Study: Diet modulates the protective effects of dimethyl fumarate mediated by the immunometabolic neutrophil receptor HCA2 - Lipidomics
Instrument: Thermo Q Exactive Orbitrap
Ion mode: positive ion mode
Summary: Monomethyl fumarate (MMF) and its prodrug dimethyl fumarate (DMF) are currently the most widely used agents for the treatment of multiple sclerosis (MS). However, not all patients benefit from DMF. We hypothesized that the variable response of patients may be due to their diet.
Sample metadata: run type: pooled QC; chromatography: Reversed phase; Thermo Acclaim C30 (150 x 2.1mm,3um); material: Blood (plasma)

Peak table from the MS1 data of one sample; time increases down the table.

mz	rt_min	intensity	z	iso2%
1415.1051	12.43	1.1e6	1	-
774.9304	12.43	8.9e5	2	-
1554.1755	12.43	8.1e5	-	-
859.6634	12.43	4.1e5	-	-
1595.8612	12.43	4.0e5	-	-
890.6620	12.43	3.7e5	1	-
872.6140	12.43	2.4e5	-	-
1564.1673	12.50	3.6e6	1	41
1612.2323	12.50	3.3e6	1	54
1650.2396	12.50	2.6e6	1	55
1635.2175	12.50	2.3e6	1	27
1427.1054	12.50	2.3e6	1	-
812.5148	12.50	1.8e6	1	-
850.6303	12.50	1.6e6	-	-
1586.1438	12.50	1.5e6	1	46
1608.2279	12.50	1.3e6	1	-
1660.2273	12.50	8.2e5	-	-
848.1068	12.50	5.9e5	-	-
888.6491	12.50	5.9e5	-	-
1516.3782	12.50	5.4e5	-	-
1280.8269	12.50	5.1e5	-	-
256.2994	12.50	4.3e5	-	-
664.4582	12.50	3.3e5	-	-
1585.2282	12.50	2.8e5	-	-
1624.2250	12.56	7.8e6	1	48
1646.2079	12.56	6.2e6	1	61
850.5722	12.56	2.7e6	1	-
1672.2230	12.56	1.8e6	1	56
813.6997	12.56	1.8e6	-	-
1240.4035	12.56	1.4e6	2	-
835.0989	12.56	1.2e6	-	-
871.6680	12.56	1.2e6	1	-
1197.9822	12.56	1.1e6	-	-
628.5513	12.56	1.0e6	-	-
1630.2121	12.56	1.0e6	1	-
503.1077	12.56	1.0e6	-	-
1180.7332	12.56	9.0e5	2	-
1576.0509	12.56	8.8e5	2	-
2294.5070	12.56	8.5e5	-	-
1234.9062	12.56	7.7e5	-	-
892.5574	12.56	6.9e5	-	-
813.7221	12.56	6.4e5	-	-
1227.4114	12.56	5.8e5	-	-
1229.4086	12.56	5.8e5	-	-
1587.0400	12.56	5.0e5	-	-
828.5991	12.56	4.0e5	2	-
996.5914	12.56	2.4e5	-	-
902.5862	12.60	1.0e7	1	-
766.6113	12.60	5.8e6	1	15
1187.9621	12.60	2.6e6	1	-
919.5748	12.60	2.2e6	-	-
970.5734	12.60	1.4e6	-	-
383.3151	12.60	1.4e6	-	-
621.4495	12.60	1.0e6	-	-
1619.2470	12.60	6.9e5	-	-
848.6516	12.67	7.6e6	1	15
870.6348	12.67	1.3e6	-	-
807.6353	12.71	1.1e7	1	13
862.6303	12.71	7.4e6	1	-
934.6905	12.71	2.4e6	-	-
804.6270	12.71	2.4e6	1	-
1596.1875	12.71	1.2e6	-	-
575.5034	12.76	1.1e7	1	-
781.6212	12.76	6.6e6	-	-
794.6029	12.76	6.3e6	1	-
852.5708	12.76	3.8e6	1	-
1546.1788	12.76	9.5e5	-	-
1403.1048	12.82	1.2e7	1	-
610.5407	12.82	7.6e6	1	-
1572.1906	12.82	7.5e6	1	71
641.5118	12.82	3.7e6	1	-
1191.3929	12.82	2.6e6	2	-
1622.2043	12.82	2.4e6	1	-
821.6220	12.82	2.2e6	-	-
716.5966	12.82	1.9e6	1	-
1217.4110	12.82	1.8e6	2	-
1539.0379	12.82	1.5e6	-	-
847.6642	12.82	1.2e6	-	-
639.5720	12.82	8.1e5	-	-
1429.1202	12.87	9.1e6	1	52
728.5596	12.87	7.3e6	1	-
826.5714	12.87	5.4e6	1	17
1626.2318	12.87	3.5e6	1	-
1560.2314	12.87	3.3e6	1	-
1516.1663	12.87	3.2e6	1	-
1585.7032	12.87	2.8e6	-	-
1582.2045	12.87	1.7e6	1	107
960.7076	12.87	1.6e6	-	-
1514.6712	12.87	1.5e6	-	-
1979.0022	12.87	1.3e6	-	-
1539.5417	12.87	1.1e6	-	-
337.2728	12.87	1.0e6	-	-
1748.3105	12.87	9.1e5	1	-
1218.9180	12.87	8.4e5	-	-
754.5741	12.94	1.1e7	1	13
2385.8182	12.94	7.2e6	1	-
2386.3142	12.94	7.0e6	2	-
1542.1821	12.94	6.4e6	1	51
850.6306	12.94	5.9e6	1	19
1992.0106	12.94	5.8e6	2	-
